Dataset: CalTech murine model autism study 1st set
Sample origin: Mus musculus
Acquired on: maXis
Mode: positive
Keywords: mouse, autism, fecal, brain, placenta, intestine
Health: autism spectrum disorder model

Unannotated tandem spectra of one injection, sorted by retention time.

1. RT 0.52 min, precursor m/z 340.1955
productMz: [132.100, 86.094, 133.104, 338.182, 176.089, 134.044, 279.024, 136.077, 321.152, 277.000]
i: [100, 25, 12, 7, 4, 4, 4, 3, 3, 3]

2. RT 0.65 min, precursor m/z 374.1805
productMz: [166.085, 120.079, 167.086, 192.067, 123.054, 329.045, 113.030, 182.080]
i: [100, 47, 12, 4, 4, 3, 3, 3]

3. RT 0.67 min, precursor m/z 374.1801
productMz: [166.084, 120.080, 136.062, 131.047, 207.061, 209.091, 247.050, 132.099, 167.088, 120.056, 324.962, 176.020, 308.076, 161.014, 372.052, 316.156, 179.047, 256.006]
i: [100, 84, 16, 11, 8, 8, 8, 8, 7, 6, 5, 5, 5, 5, 5, 5, 4, 4]

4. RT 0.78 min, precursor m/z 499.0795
productMz: [499.078, 326.046, 177.030, 370.035, 130.047, 455.085, 162.018, 380.055, 291.065, 185.034, 267.008, 327.040, 159.027, 155.080, 337.099, 179.048, 179.975, 265.030]
i: [100, 44, 30, 27, 26, 17, 15, 14, 14, 12, 12, 11, 11, 10, 9, 9, 8, 8]

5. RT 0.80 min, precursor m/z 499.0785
productMz: [499.079, 326.047, 177.028, 455.095, 370.028, 380.056, 298.056, 179.979, 223.020, 497.245, 231.041, 130.046, 148.000, 177.902, 133.968, 97.026, 140.000, 259.087]
i: [100, 40, 38, 18, 17, 14, 12, 10, 10, 10, 9, 8, 8, 8, 7, 7, 7, 6]

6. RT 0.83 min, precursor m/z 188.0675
productMz: [188.065, 98.975, 161.008, 116.984, 132.105, 128.985, 143.116, 146.994, 159.956, 145.997, 114.053, 119.976, 142.999, 147.948, 141.958, 132.084, 170.994, 74.937]
i: [100, 26, 16, 11, 10, 10, 9, 7, 7, 6, 5, 5, 4, 4, 4, 4, 3, 3]

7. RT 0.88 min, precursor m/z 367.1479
productMz: [367.151, 230.082, 247.103, 184.072, 253.020, 229.095, 144.078, 183.069, 137.046, 268.090, 168.081, 202.087, 130.061, 160.072, 258.118, 231.088, 206.108, 171.097]
i: [100, 44, 34, 33, 22, 21, 17, 17, 15, 15, 14, 13, 12, 12, 12, 11, 11, 10]

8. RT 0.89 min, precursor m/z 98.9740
productMz: [98.974, 97.967]
i: [100, 4]

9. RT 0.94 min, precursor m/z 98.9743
productMz: [98.974]
i: [100]

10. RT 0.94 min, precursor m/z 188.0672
productMz: [188.069, 86.094, 132.100, 143.120, 147.001, 98.975, 161.012, 84.025, 149.007, 130.089, 116.981, 129.102, 142.999, 114.953, 164.967, 157.091, 134.993, 142.113]
i: [100, 28, 28, 20, 16, 15, 13, 9, 8, 8, 7, 7, 7, 7, 7, 6, 6, 6]

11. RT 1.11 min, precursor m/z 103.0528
productMz: [103.053, 77.037]
i: [100, 4]

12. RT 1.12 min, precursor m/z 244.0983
productMz: [166.085, 120.078, 155.971, 182.978, 204.978, 162.980, 234.077, 175.984, 103.047, 181.124, 121.080, 132.959, 216.964, 228.124, 190.984, 167.076, 168.091, 184.984]
i: [100, 86, 15, 13, 12, 11, 11, 11, 10, 10, 10, 9, 9, 9, 9, 8, 8, 8]

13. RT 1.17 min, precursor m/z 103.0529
productMz: [103.053, 77.040]
i: [100, 4]

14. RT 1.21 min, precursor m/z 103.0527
productMz: [103.053, 77.036, 95.048]
i: [100, 13, 3]

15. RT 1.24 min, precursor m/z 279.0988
productMz: [150.056, 279.102, 158.994, 177.004, 120.082, 262.078, 195.018, 237.025, 219.010, 216.064, 102.056, 109.099, 189.003, 153.094, 84.043, 178.062, 232.004, 238.020]
i: [100, 86, 46, 37, 37, 21, 19, 19, 19, 18, 17, 16, 16, 13, 12, 11, 11, 11]

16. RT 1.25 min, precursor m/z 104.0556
productMz: [77.036]
i: [100]

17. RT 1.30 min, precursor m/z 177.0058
productMz: [98.973, 177.007, 158.996, 116.985, 134.997, 162.076, 86.953, 119.004, 158.967, 150.967, 158.047, 161.028, 119.048, 140.001, 141.047, 130.996, 160.081, 126.956]
i: [100, 91, 64, 41, 22, 19, 15, 15, 15, 13, 13, 13, 12, 12, 12, 11, 10, 10]

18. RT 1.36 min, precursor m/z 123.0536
productMz: [123.054, 80.047, 105.001]
i: [100, 14, 5]

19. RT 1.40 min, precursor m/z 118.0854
productMz: [118.084, 98.975]
i: [100, 24]

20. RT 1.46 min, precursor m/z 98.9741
productMz: [98.974, 98.056, 97.989]
i: [100, 4, 3]

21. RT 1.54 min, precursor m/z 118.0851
productMz: [118.085, 98.974]
i: [100, 11]

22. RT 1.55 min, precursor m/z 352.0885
productMz: [112.048, 97.028, 352.088, 113.053, 258.876, 262.999, 295.026, 299.027, 231.038, 160.037, 280.709, 291.000, 205.035, 326.969, 334.105, 131.970, 223.037, 293.292]
i: [100, 41, 14, 13, 10, 9, 9, 9, 8, 8, 8, 8, 8, 8, 7, 7, 7, 7]

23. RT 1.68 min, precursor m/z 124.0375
productMz: [124.038, 121.016]
i: [100, 12]

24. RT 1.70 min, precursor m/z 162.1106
productMz: [162.114, 98.975, 145.008, 84.958, 116.983, 118.984, 126.022, 100.970, 102.967, 87.030]
i: [100, 25, 13, 11, 9, 9, 9, 6, 5, 5]

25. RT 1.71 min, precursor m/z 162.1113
productMz: [162.112, 144.977, 84.957, 116.986, 98.973, 101.008, 122.032, 134.026, 83.022, 113.963, 146.018, 99.975, 88.022, 120.978, 145.006, 100.970, 118.944, 102.966]
i: [100, 13, 12, 12, 9, 7, 7, 7, 6, 6, 6, 6, 6, 6, 5, 4, 4, 4]

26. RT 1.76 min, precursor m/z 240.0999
productMz: [240.101, 98.974, 158.995, 196.114, 177.003, 165.113, 100.041, 186.983, 193.930, 223.997, 226.999, 133.027, 136.072, 192.999, 199.010, 223.049, 139.999, 212.073]
i: [100, 14, 11, 7, 7, 6, 6, 5, 5, 5, 5, 4, 4, 4, 4, 4, 4, 4]

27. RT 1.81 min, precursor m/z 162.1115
productMz: [162.111, 98.974, 102.965, 144.973, 147.014, 121.960, 116.990, 132.025, 143.954, 146.009, 131.960, 100.975, 103.039, 118.937, 81.068, 102.086, 146.079, 146.029]
i: [100, 23, 22, 15, 11, 10, 9, 9, 9, 8, 8, 7, 7, 7, 6, 6, 6, 5]

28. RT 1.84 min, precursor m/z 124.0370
productMz: [124.037, 98.991]
i: [100, 10]

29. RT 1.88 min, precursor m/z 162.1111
productMz: [162.110, 98.974, 145.005, 144.978, 78.953, 130.998, 84.958, 127.032, 150.971, 100.970, 118.078, 146.995, 120.968]
i: [100, 37, 25, 20, 11, 10, 8, 8, 7, 7, 6, 6, 6]

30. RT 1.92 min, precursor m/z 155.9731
productMz: [132.957, 155.971, 142.953, 111.982, 128.025, 150.962, 120.023, 116.984, 153.041, 133.172, 114.952, 108.955, 92.010, 100.940, 144.032, 133.959, 129.999, 119.020]
i: [100, 96, 69, 34, 19, 12, 10, 7, 7, 7, 7, 6, 6, 6, 6, 6, 5, 4]

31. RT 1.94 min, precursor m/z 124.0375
productMz: [124.037, 80.051]
i: [100, 20]

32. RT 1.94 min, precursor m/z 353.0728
productMz: [97.029, 233.061, 271.035, 291.107, 351.161, 98.030, 113.016, 198.935, 264.976, 301.024, 267.126, 149.061, 313.203, 210.077, 296.047, 136.061, 172.870, 245.091]
i: [100, 13, 13, 11, 11, 11, 11, 11, 11, 11, 10, 10, 10, 10, 10, 9, 9, 9]

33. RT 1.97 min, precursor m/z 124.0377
productMz: [124.036, 84.958, 80.049, 79.054]
i: [100, 10, 8, 8]

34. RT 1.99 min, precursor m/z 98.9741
productMz: [98.974, 98.059]
i: [100, 5]

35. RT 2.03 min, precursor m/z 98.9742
productMz: [98.974, 97.968, 97.993]
i: [100, 12, 5]

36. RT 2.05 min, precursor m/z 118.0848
productMz: [118.083, 98.975, 99.975]
i: [100, 19, 5]

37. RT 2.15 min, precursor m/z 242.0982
productMz: [242.098, 98.975, 177.004, 200.005, 140.000, 127.050, 167.110, 203.981, 120.042, 159.003, 155.973, 99.045, 110.058, 109.024, 215.135, 88.037, 136.075, 140.959]
i: [100, 27, 24, 23, 21, 16, 14, 12, 12, 12, 11, 11, 11, 10, 10, 10, 10, 10]

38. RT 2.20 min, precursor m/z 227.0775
productMz: [227.074, 140.001, 98.973, 158.007, 176.062, 203.991, 151.974, 176.024, 189.017, 142.982, 184.973, 208.048, 210.049, 102.971, 184.995, 106.962, 162.992, 186.008]
i: [100, 31, 24, 17, 10, 10, 10, 10, 9, 9, 9, 9, 9, 8, 8, 7, 7, 6]

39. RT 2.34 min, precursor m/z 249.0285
productMz: [207.015, 189.006, 136.059, 98.974, 142.999, 179.016, 165.005, 184.112, 159.001, 190.011, 192.979, 230.108, 141.995, 104.051, 120.963, 134.892, 144.122, 189.988]
i: [100, 71, 37, 25, 22, 22, 17, 16, 15, 12, 12, 12, 11, 11, 11, 11, 11, 11]

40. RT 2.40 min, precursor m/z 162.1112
productMz: [162.110, 98.973, 102.965, 145.010, 144.985, 84.959, 102.055, 82.993, 150.045, 134.995, 116.957, 116.984, 138.988, 132.969, 118.944, 144.958]
i: [100, 39, 35, 21, 15, 12, 12, 12, 12, 10, 8, 8, 8, 8, 7, 7]

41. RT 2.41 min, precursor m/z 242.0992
productMz: [242.102, 140.002, 155.974, 98.974, 158.010, 201.012, 113.002, 177.009, 206.068, 237.020, 204.994, 226.008, 114.909, 185.082, 212.958, 136.076, 198.994, 199.204]
i: [100, 22, 16, 11, 11, 10, 9, 9, 8, 8, 7, 7, 7, 7, 7, 6, 6, 6]

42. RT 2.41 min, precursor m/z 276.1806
productMz: [276.179, 155.972, 177.007, 85.028, 111.981, 158.998, 175.990, 237.025, 165.006, 174.965, 206.930, 132.961, 116.985, 206.993, 215.016, 189.005, 145.044, 172.949]
i: [100, 45, 42, 39, 22, 21, 21, 21, 18, 17, 15, 15, 14, 14, 14, 13, 13, 13]

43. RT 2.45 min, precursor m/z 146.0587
productMz: [98.974, 146.061, 118.063, 84.957, 116.985, 129.051, 101.985, 119.064, 124.971, 111.046, 130.084]
i: [100, 85, 59, 19, 13, 11, 10, 10, 9, 6, 5]

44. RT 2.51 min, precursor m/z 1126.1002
productMz: [205.095, 188.070, 922.016, 206.100, 189.072, 923.001, 146.062, 790.001, 807.975, 257.976, 674.253]
i: [100, 63, 46, 16, 9, 8, 4, 4, 4, 3, 3]

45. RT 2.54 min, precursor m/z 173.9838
productMz: [155.973, 173.984, 150.966, 128.988, 132.955, 146.996, 84.961, 142.955, 150.014, 138.009, 115.997, 111.040, 128.016, 145.031, 112.981, 100.987, 134.945, 157.967]
i: [100, 61, 34, 28, 21, 16, 15, 11, 10, 10, 7, 7, 7, 7, 6, 6, 6, 5]

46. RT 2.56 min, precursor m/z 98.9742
productMz: [98.974]
i: [100]

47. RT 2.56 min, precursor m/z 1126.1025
productMz: [205.096, 188.068, 922.001, 206.102, 923.019, 189.077, 1053.952, 257.982, 203.135, 922.661, 249.055, 427.140, 921.898, 118.068, 627.583, 924.032, 977.919, 1027.818]
i: [100, 88, 64, 9, 9, 7, 6, 5, 4, 4, 4, 4, 4, 4, 4, 4, 3, 3]

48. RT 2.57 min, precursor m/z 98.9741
productMz: [98.974, 80.994]
i: [100, 3]

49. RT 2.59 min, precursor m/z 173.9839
productMz: [173.981, 132.957, 155.971, 150.965, 142.954, 165.011, 146.992, 156.954, 151.982, 101.010, 128.013, 132.002, 152.992, 133.035, 155.110, 157.972, 86.007, 104.069]
i: [100, 54, 39, 37, 26, 24, 18, 15, 14, 12, 11, 11, 10, 10, 9, 9, 8, 8]

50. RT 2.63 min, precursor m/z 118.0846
productMz: [118.084, 98.974, 113.960, 110.978]
i: [100, 22, 9, 7]

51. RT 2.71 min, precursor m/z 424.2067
productMz: [220.117, 205.096, 188.069, 202.107, 146.058, 136.058, 410.163, 250.982, 90.052, 139.083, 308.128, 422.230, 212.095, 131.069, 170.053, 127.076, 203.041, 353.010]
i: [100, 64, 40, 23, 19, 16, 8, 8, 7, 7, 7, 7, 7, 6, 6, 6, 6, 6]

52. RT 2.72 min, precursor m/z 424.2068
productMz: [220.118, 205.095, 146.060, 188.068, 221.123, 144.078, 132.076, 171.074, 292.941, 185.051, 225.131, 314.200, 422.155, 90.036, 230.095, 127.086, 182.077, 320.092]
i: [100, 33, 22, 22, 13, 9, 7, 7, 7, 7, 7, 7, 6, 6, 6, 6, 6, 6]

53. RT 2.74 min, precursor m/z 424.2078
productMz: [220.118, 188.068, 146.060, 184.097, 205.097, 221.115, 206.094, 332.968, 189.070, 90.055, 182.023, 193.009, 216.055, 136.061, 142.085, 207.115, 222.857, 320.954]
i: [100, 39, 28, 9, 9, 8, 7, 6, 6, 5, 5, 5, 4, 4, 4, 4, 4, 4]

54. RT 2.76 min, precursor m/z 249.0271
productMz: [207.019, 189.009, 98.975, 225.017, 221.995, 142.999, 118.998, 147.065, 225.083, 84.958, 225.054, 143.991, 190.011, 222.995, 220.114, 118.943, 156.978, 200.034]
i: [100, 62, 24, 23, 13, 13, 12, 11, 10, 9, 9, 8, 8, 8, 8, 7, 7, 7]

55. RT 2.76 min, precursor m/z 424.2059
productMz: [220.116, 205.098, 188.071, 146.060, 189.075, 221.123, 202.108, 279.165, 284.009, 329.105, 352.960, 90.055, 206.098, 337.207, 124.074, 162.015, 235.038, 235.078]
i: [100, 42, 18, 11, 9, 9, 6, 5, 4, 4, 4, 4, 4, 4, 4, 3, 3, 3]

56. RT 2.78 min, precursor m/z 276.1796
productMz: [276.178, 174.990, 132.959, 207.015, 177.007, 274.182, 103.036, 155.966, 233.986, 128.000, 114.060, 274.157, 193.059, 233.029, 231.967, 219.021, 234.066, 251.048]
i: [100, 20, 13, 13, 12, 12, 10, 10, 10, 9, 8, 7, 7, 7, 7, 6, 6, 6]

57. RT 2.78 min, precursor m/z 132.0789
productMz: [132.079, 86.096, 117.056, 100.010, 129.029, 90.052, 115.054, 84.960, 119.124]
i: [100, 16, 14, 11, 11, 11, 9, 8, 7]

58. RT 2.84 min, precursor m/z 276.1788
productMz: [276.178, 274.167, 177.003, 155.975, 145.047, 143.145, 195.016, 148.997, 237.020, 219.015, 114.091, 132.958, 161.017, 192.975, 200.938, 214.957, 199.102, 132.064]
i: [100, 16, 15, 12, 11, 11, 10, 10, 9, 8, 8, 8, 8, 8, 8, 8, 8, 7]

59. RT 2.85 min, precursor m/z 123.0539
productMz: [123.054, 122.022, 122.054, 122.090]
i: [100, 7, 4, 4]

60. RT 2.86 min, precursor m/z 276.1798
productMz: [276.178, 155.971, 188.077, 173.983, 189.012, 205.093, 185.994, 158.994, 177.003, 192.979, 90.945, 191.967, 186.022, 103.040, 217.007, 144.950, 145.106, 260.020]
i: [100, 14, 11, 10, 10, 10, 8, 8, 8, 7, 7, 7, 6, 6, 6, 6, 6, 6]

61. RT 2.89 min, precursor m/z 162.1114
productMz: [162.110, 98.973, 145.005, 116.985, 101.000, 128.020, 131.003, 141.010, 119.993, 130.065, 103.036, 144.069, 144.980, 145.045, 100.969]
i: [100, 37, 35, 16, 13, 12, 12, 12, 11, 11, 10, 10, 9, 8, 5]

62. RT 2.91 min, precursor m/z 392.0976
productMz: [152.056, 97.027, 135.028, 153.061, 136.060, 279.063, 349.100, 142.018, 366.027, 219.070, 363.033, 368.864, 259.089, 303.043, 120.079, 129.099, 213.018, 368.887]
i: [100, 21, 9, 8, 5, 5, 5, 4, 4, 4, 4, 4, 4, 4, 4, 4, 4, 4]

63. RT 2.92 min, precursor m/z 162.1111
productMz: [162.111, 144.978, 98.975, 127.075, 145.006, 159.007, 134.993, 143.989, 118.959, 103.038, 149.006, 102.052, 138.989]
i: [100, 17, 17, 9, 8, 8, 7, 7, 7, 7, 6, 6, 5]

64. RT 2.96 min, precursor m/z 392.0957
productMz: [152.055, 135.027, 97.027, 153.056, 392.098, 86.095, 390.196, 98.033]
i: [100, 11, 11, 7, 6, 5, 4, 4]

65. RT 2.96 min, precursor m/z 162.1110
productMz: [162.111, 102.964, 100.976, 98.974, 142.939, 134.998, 145.005, 152.053, 107.049, 101.025, 146.075, 98.016]
i: [100, 13, 11, 6, 6, 5, 5, 5, 5, 4, 4, 3]

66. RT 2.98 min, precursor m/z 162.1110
productMz: [162.110, 102.091, 133.061, 85.026, 92.049, 146.162, 139.015, 100.980, 116.959, 134.033, 120.977, 146.010, 84.960, 144.972, 153.036, 131.955, 145.062, 103.034]
i: [100, 13, 12, 10, 9, 8, 7, 7, 6, 6, 6, 6, 6, 5, 5, 4, 4, 3]

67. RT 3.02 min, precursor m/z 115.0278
productMz: [104.021, 96.082, 90.948]
i: [100, 50, 43]

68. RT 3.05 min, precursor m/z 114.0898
productMz: [114.090, 113.960, 113.122, 113.098, 113.035]
i: [100, 23, 9, 8, 3]

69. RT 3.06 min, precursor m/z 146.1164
productMz: [146.117, 98.975, 108.024, 121.031, 75.091, 118.066, 123.002, 84.960, 121.005, 130.046]
i: [100, 12, 11, 10, 8, 8, 8, 7, 6, 4]

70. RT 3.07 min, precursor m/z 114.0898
productMz: [114.089, 100.940]
i: [100, 11]

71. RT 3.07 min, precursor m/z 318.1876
productMz: [318.188, 86.096, 316.185, 173.104, 84.081, 116.070, 241.104, 316.086, 115.078, 307.698, 281.040, 121.068, 192.166, 187.077, 203.133, 146.059, 173.126, 203.097]
i: [100, 21, 20, 14, 13, 13, 13, 13, 12, 12, 11, 10, 10, 10, 10, 9, 9, 9]

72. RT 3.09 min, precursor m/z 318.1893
productMz: [318.191, 316.174, 187.068, 203.131, 189.128, 86.097, 199.082, 115.073, 213.072, 285.032, 221.134, 167.083, 128.064, 298.894, 75.012, 157.078, 288.337, 305.172]
i: [100, 17, 16, 11, 11, 10, 10, 9, 9, 9, 8, 8, 8, 8, 8, 8, 8, 8]

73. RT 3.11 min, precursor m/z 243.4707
productMz: [110.071, 226.142, 136.072, 129.099, 212.145, 147.112, 203.124, 157.102, 149.111, 228.130, 113.087, 175.117, 185.080, 127.841, 240.283, 86.104, 116.068, 177.012]
i: [100, 48, 42, 35, 35, 30, 30, 26, 25, 25, 23, 23, 23, 21, 21, 20, 20, 20]

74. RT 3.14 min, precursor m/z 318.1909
productMz: [318.192, 316.185, 203.100, 115.073, 306.190, 129.101, 97.061, 157.084, 227.098, 84.043, 101.072, 86.098, 159.079, 298.140, 316.145, 298.045, 109.106, 274.985]
i: [100, 14, 14, 12, 10, 8, 7, 6, 4, 4, 3, 3, 3, 3, 3, 3, 3, 3]
